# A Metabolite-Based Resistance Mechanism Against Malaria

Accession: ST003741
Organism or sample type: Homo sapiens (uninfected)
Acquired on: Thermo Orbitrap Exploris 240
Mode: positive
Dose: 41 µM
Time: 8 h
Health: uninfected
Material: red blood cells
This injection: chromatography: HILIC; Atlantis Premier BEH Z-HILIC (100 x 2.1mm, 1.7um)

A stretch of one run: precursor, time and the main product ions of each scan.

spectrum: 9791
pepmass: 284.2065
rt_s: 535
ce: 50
mz         Int.
=====================
92.430     100
158.454    80
$$$$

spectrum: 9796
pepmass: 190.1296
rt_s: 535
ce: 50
mz         Int.
=====================
145.580    100
124.245    99
47.561     92
123.816    91
50.540     84
$$$$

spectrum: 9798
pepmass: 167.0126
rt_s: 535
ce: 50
mz         Int.
=====================
84.960     100
104.892    42
49.401     42
44.130     41
$$$$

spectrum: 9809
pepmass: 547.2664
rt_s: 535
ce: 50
mz         Int.
=====================
58.930     100
86.156     91
118.596    82
$$$$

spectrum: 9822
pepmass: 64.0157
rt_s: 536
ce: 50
mz         Int.
=====================
44.959     100
49.527     81
$$$$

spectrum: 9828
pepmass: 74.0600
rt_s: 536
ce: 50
mz         Int.
=====================
46.065     100
74.060     5
$$$$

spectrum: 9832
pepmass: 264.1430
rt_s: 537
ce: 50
mz         Int.
=====================
132.077    100
90.055     57
133.081    56
131.908    54
152.173    48
$$$$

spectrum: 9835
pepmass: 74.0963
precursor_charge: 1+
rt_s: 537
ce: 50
mz         Int.
=====================
74.096     100
46.065     10
$$$$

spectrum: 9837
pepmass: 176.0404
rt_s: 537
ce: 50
mz         Int.
=====================
134.019    100
86.993     48
176.042    38
50.958     18
158.031    17
$$$$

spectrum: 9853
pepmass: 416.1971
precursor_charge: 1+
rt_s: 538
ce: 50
mz         Int.
=====================
136.049    100
154.059    96
357.428    22
137.981    22
$$$$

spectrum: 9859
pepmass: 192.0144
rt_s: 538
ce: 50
mz         Int.
=====================
52.584     100
78.186     83
104.330    80
$$$$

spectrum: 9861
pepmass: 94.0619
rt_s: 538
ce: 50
mz         Int.
=====================
47.053     100
94.065     15
50.730     9
66.413     8
59.050     7
$$$$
